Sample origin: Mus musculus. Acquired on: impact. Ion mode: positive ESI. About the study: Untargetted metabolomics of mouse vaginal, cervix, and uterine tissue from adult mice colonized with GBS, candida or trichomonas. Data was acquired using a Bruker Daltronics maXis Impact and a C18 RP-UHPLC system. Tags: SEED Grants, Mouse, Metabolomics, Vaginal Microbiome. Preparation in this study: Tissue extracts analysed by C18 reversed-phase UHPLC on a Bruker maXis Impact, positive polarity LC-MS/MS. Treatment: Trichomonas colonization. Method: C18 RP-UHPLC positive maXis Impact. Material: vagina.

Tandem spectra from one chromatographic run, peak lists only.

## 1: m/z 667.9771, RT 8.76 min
157.106   37;
175.133   64;
226.957   59;
283.263   84;
311.298   54;
313.198   61;
331.208   63;
389.248   64;
447.292   83;
505.332   100;
563.374   80;
621.413   48;
622.028   47;
664.425   77

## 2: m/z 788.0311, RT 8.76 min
184.075   100;
185.077   6;
603.536   8;
604.543   2;
605.552   21;
606.553   7;
788.033   15

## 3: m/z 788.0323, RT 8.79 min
184.074   100;
185.078   7;
603.539   6;
604.542   2;
605.552   20;
606.556   6;
788.033   10

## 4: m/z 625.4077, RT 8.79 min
393.971   2;
455.990   2;
475.994   3;
477.990   5;
540.008   13;
541.008   2;
558.016   4;
622.030   100;
623.032   26

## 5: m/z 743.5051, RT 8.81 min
146.984   3;
158.966   3;
184.074   100;
185.076   5;
265.968   3;
311.299   3;
605.554   3;
683.505   7;
684.517   3;
718.801   4;
719.133   2;
739.977   3;
740.483   4;
743.502   75

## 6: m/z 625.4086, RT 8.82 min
393.971   3;
455.988   2;
475.996   2;
477.989   5;
540.006   11;
558.016   3;
622.028   100;
623.031   22

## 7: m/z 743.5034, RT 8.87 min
184.074   100;
185.078   4;
265.959   3;
339.289   2;
537.514   3;
601.516   3;
602.517   2;
603.535   3;
605.540   3;
683.497   8;
743.502   41

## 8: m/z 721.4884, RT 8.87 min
158.965   3;
184.074   100;
185.079   5;
216.917   2;
226.952   7;
320.861   3;
361.281   3;
718.136   2;
721.488   56

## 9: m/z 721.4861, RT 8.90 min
184.074   100;
185.076   8;
226.950   5;
361.268   3;
718.466   2;
718.794   2;
719.459   2;
721.491   65

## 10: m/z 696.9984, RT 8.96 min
117.094   8;
158.963   7;
184.074   10;
226.952   10;
233.173   8;
309.281   15;
311.295   100;
312.298   27;
331.205   10;
389.244   11;
447.291   13;
505.334   12;
563.374   8;
674.097   8;
679.470   10;
693.446   9;
694.634   7;
695.473   9

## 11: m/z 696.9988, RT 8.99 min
158.964   7;
175.133   6;
186.125   6;
218.921   7;
226.950   11;
309.284   10;
311.295   100;
312.295   13;
389.253   9;
447.288   10;
505.340   13;
621.419   6;
622.417   8;
693.456   15;
693.789   22;
694.121   13;
694.451   14;
694.640   6

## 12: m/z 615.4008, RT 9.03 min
216.922   4;
346.790   6;
557.168   9;
613.368   5;
615.405   100

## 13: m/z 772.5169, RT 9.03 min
158.963   3;
184.074   100;
185.077   8;
195.003   4;
226.951   13;
362.928   3;
430.911   2;
756.555   3;
768.977   3;
769.475   3;
769.597   2;
770.473   2;
772.522   56

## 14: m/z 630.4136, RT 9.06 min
90.977   5;
146.983   8;
158.968   10;
184.888   7;
226.950   23;
598.898   8;
630.412   100

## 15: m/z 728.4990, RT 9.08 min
129.986   6;
184.073   15;
216.924   5;
226.950   5;
252.874   6;
320.864   10;
339.286   8;
388.857   4;
708.129   8;
728.493   100

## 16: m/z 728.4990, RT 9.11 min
148.996   2;
158.963   4;
184.075   7;
184.888   2;
226.952   5;
252.870   3;
320.861   4;
339.287   4;
388.850   3;
505.342   2;
708.132   2;
708.461   4;
725.111   2;
728.497   100

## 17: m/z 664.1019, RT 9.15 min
133.085   5;
158.962   8;
226.951   15;
252.876   16;
283.268   5;
320.864   11;
622.019   7;
662.403   5;
664.099   100

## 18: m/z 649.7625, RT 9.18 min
158.967   11;
226.949   8;
242.926   6;
252.876   5;
310.841   5;
647.412   4;
649.762   100

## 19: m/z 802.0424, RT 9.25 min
158.963   3;
184.073   75;
185.073   3;
226.951   16;
430.913   4;
800.541   6;
802.042   100

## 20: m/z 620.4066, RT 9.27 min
287.946   4;
289.939   5;
331.951   7;
333.952   4;
351.957   9;
393.967   18;
413.975   12;
415.971   12;
455.983   16;
457.983   6;
475.989   18;
477.987   34;
494.005   4;
540.002   100;
541.004   10;
558.012   31;
559.010   4;
620.408   27

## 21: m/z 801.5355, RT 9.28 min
157.124   4;
158.963   6;
184.073   100;
185.072   7;
226.952   20;
362.925   8;
776.839   5;
798.500   4;
798.548   6;
801.541   85

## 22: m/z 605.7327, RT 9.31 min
86.096   3;
104.107   25;
129.988   4;
158.964   4;
184.073   100;
200.950   4;
226.948   3;
258.109   6;
265.960   7;
346.784   4;
425.395   4;
590.445   5;
605.732   90

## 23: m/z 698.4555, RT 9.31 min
146.982   3;
158.966   4;
184.073   100;
185.075   6;
216.919   3;
226.951   29;
227.955   4;
311.292   34;
312.299   9;
571.361   5;
630.447   5;
695.504   3;
696.646   10;
698.454   56

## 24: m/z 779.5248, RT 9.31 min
146.980   4;
158.964   5;
184.072   18;
226.954   11;
419.446   3;
599.521   4;
723.485   4;
725.503   4;
761.486   6;
776.177   16;
776.507   24;
776.847   18;
777.174   10;
777.556   5;
777.848   4;
779.527   100

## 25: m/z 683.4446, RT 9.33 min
216.924   7;
226.951   11;
283.258   20;
297.277   23;
298.280   11;
311.296   59;
312.298   10;
680.434   6;
683.444   100

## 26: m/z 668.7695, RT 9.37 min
90.974   5;
158.962   21;
226.950   19;
264.931   5;
265.967   5;
311.291   7;
622.025   15;
668.770   100

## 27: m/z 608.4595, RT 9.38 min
104.107   26;
124.998   5;
129.988   8;
184.073   100;
185.077   9;
200.950   9;
226.952   4;
252.873   3;
425.402   4;
590.466   3;
605.397   31;
605.727   36;
606.068   15;
606.395   9;
608.458   39

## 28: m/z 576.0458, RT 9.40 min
90.980   10;
158.964   6;
216.924   7;
244.842   6;
252.876   7;
346.777   13;
576.047   100

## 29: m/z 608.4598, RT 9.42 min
86.097   4;
90.975   5;
104.106   33;
129.988   8;
158.965   7;
184.073   100;
185.075   6;
200.952   12;
226.950   4;
258.111   5;
265.959   6;
425.398   4;
590.460   4;
605.392   17;
605.733   9;
606.062   5;
606.397   6;
608.464   41

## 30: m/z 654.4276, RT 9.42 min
90.976   9;
158.964   10;
184.888   5;
216.922   9;
226.949   16;
252.875   5;
346.781   5;
652.417   5;
654.426   100

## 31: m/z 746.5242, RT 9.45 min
146.982   4;
158.965   4;
184.072   100;
185.077   4;
200.953   4;
216.921   7;
226.950   9;
252.873   5;
320.870   4;
336.930   5;
389.243   6;
447.286   5;
605.541   4;
684.505   4;
700.435   4;
744.125   5

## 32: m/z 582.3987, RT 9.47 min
128.953   5;
129.986   6;
158.964   12;
184.889   14;
226.949   7;
242.845   12;
252.873   10;
310.817   6;
582.397   100

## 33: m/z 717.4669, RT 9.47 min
158.965   13;
184.073   54;
185.075   5;
216.921   5;
226.949   21;
242.923   5;
252.877   6;
717.466   100

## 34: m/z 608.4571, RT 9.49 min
86.096   4;
90.978   5;
104.107   19;
124.999   8;
129.987   6;
158.965   4;
184.072   100;
184.886   5;
200.951   11;
226.953   5;
265.964   3;
320.861   3;
425.403   4;
565.563   4;
590.447   6;
605.397   6;
605.737   4;
608.457   29

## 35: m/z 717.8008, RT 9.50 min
158.966   8;
184.071   46;
216.919   5;
226.950   25;
243.945   7;
310.831   8;
715.447   5;
717.799   100

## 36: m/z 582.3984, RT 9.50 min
90.976   9;
158.965   16;
184.074   7;
184.884   9;
226.952   16;
242.843   7;
243.935   5;
252.873   9;
310.837   7;
582.398   100

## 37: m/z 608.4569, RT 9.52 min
86.095   5;
104.105   19;
124.999   4;
129.984   6;
158.963   5;
184.072   100;
184.889   5;
185.077   6;
197.974   3;
200.950   13;
216.922   4;
226.950   4;
252.880   3;
258.109   5;
265.962   7;
590.446   8;
605.397   5;
608.457   31

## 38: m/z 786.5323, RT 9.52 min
125.001   2;
184.072   100;
185.079   5;
226.948   6;
265.253   2;
320.861   3;
603.532   5;
604.536   3;
605.544   17;
606.550   5;
786.531   52

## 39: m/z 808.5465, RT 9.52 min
86.096   5;
120.965   3;
146.982   13;
158.964   3;
184.072   100;
207.996   29;
226.951   10;
265.960   5;
603.527   3;
605.548   10;
606.554   4;
627.526   15;
628.524   3;
671.495   7;
750.563   3;
751.526   12;
752.524   4;
808.543   62

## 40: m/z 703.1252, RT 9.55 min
129.987   4;
158.964   15;
184.072   100;
185.075   4;
226.949   62;
294.938   4;
355.071   4;
362.923   14;
430.913   4;
701.554   5;
703.123   67

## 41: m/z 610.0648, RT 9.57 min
90.975   4;
104.107   15;
158.962   4;
184.073   85;
184.884   5;
185.079   5;
200.949   11;
310.306   6;
320.858   6;
425.393   8;
590.439   4;
607.391   4;
608.457   28;
610.065   100

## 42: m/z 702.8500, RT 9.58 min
124.998   4;
129.987   6;
158.964   15;
184.072   100;
185.073   7;
226.949   58;
228.953   4;
265.961   6;
294.935   5;
313.299   4;
362.920   11;
430.906   6;
699.475   4

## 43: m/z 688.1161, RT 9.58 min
90.977   7;
158.963   5;
216.921   11;
226.951   23;
284.824   5;
688.114   100

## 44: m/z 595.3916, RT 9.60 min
90.976   10;
129.986   8;
158.964   23;
184.888   22;
216.921   4;
226.951   14;
252.874   25;
265.958   6;
320.861   11;
346.781   6;
388.849   4;
595.392   100

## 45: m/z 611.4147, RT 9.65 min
104.107   16;
129.987   4;
184.072   47;
200.951   12;
226.949   5;
252.874   7;
336.920   5;
590.440   4;
608.460   11;
609.462   9;
611.416   100

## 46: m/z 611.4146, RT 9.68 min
104.106   4;
129.985   3;
158.968   4;
184.072   26;
200.949   10;
216.921   5;
226.951   5;
258.103   4;
282.279   3;
310.304   3;
327.333   4;
590.440   4;
608.452   9;
609.460   5;
611.414   100

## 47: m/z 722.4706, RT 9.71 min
120.967   6;
158.964   13;
184.071   50;
185.073   7;
216.921   27;
218.918   8;
226.948   48;
242.851   6;
265.958   6;
320.861   8;
541.474   6;
664.460   8;
668.447   6;
673.760   6;
719.441   12;
722.466   100

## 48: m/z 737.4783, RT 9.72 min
90.975   16;
129.986   12;
158.964   28;
184.073   9;
200.945   9;
226.950   100;
265.960   20;
294.937   9;
362.914   11;
597.478   18;
598.482   16;
735.492   13;
737.477   68

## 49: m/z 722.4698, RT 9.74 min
158.963   17;
184.071   53;
184.891   5;
197.972   5;
216.920   11;
226.949   28;
352.896   6;
540.474   6;
599.498   5;
664.458   5;
722.471   100

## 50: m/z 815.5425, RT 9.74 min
120.964   5;
158.963   8;
184.072   100;
185.075   9;
207.995   30;
216.918   5;
226.949   12;
265.961   4;
605.532   10;
627.527   8;
628.518   5;
629.538   5;
630.542   4;
632.562   3;
812.524   7;
813.512   6;
813.659   4;
815.548   99

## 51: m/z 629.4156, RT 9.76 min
90.978   7;
104.104   6;
129.990   5;
135.001   4;
158.962   9;
216.919   10;
218.919   8;
226.949   17;
252.872   6;
571.365   17;
572.388   5;
627.460   5;
629.412   100

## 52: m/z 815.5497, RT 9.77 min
90.977   2;
158.962   2;
184.072   63;
185.074   4;
207.996   16;
216.921   2;
226.949   7;
447.285   3;
505.325   2;
605.540   6;
606.534   2;
627.525   6;
628.515   3;
629.529   3;
812.525   3;
813.536   3;
813.672   2;
815.548   100

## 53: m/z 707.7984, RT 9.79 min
90.976   7;
129.985   11;
157.100   4;
158.963   9;
200.948   5;
216.920   8;
226.951   18;
243.947   6;
265.959   12;
310.832   5;
688.125   5;
705.463   5;
707.792   100

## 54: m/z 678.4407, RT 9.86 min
142.938   6;
158.961   9;
200.951   8;
216.918   7;
226.951   11;
297.276   4;
311.290   11;
352.801   5;
675.447   8;
675.744   4;
678.445   100

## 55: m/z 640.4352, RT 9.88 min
90.977   7;
129.987   5;
158.964   8;
216.920   8;
226.948   3;
265.957   5;
614.730   4;
638.422   4;
638.746   11;
640.435   100

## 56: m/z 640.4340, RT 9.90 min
107.966   3;
129.987   6;
158.963   5;
216.901   3;
226.947   11;
265.957   4;
638.748   6;
640.436   100

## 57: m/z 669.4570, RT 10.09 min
90.976   10;
129.986   6;
158.963   28;
197.973   4;
226.950   32;
265.960   3;
362.922   3;
622.025   4;
648.778   3;
657.171   3;
666.945   2;
669.456   100

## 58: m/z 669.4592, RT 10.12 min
90.976   7;
129.987   6;
158.963   22;
216.918   4;
226.950   49;
265.960   8;
294.933   2;
311.286   4;
362.917   2;
622.020   3;
666.455   3;
669.457   100

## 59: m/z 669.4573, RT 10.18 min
90.976   13;
129.989   9;
158.962   36;
197.971   7;
226.948   100;
255.936   5;
265.959   11;
283.257   6;
311.291   8;
328.918   5;
622.026   10;
666.666   6;
669.457   85

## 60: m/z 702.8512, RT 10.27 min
90.975   15;
129.985   7;
158.962   36;
216.922   9;
226.949   100;
265.960   10;
294.935   9;
362.848   4;
362.922   15;
430.911   6;
698.977   6;
699.476   10;
699.983   4
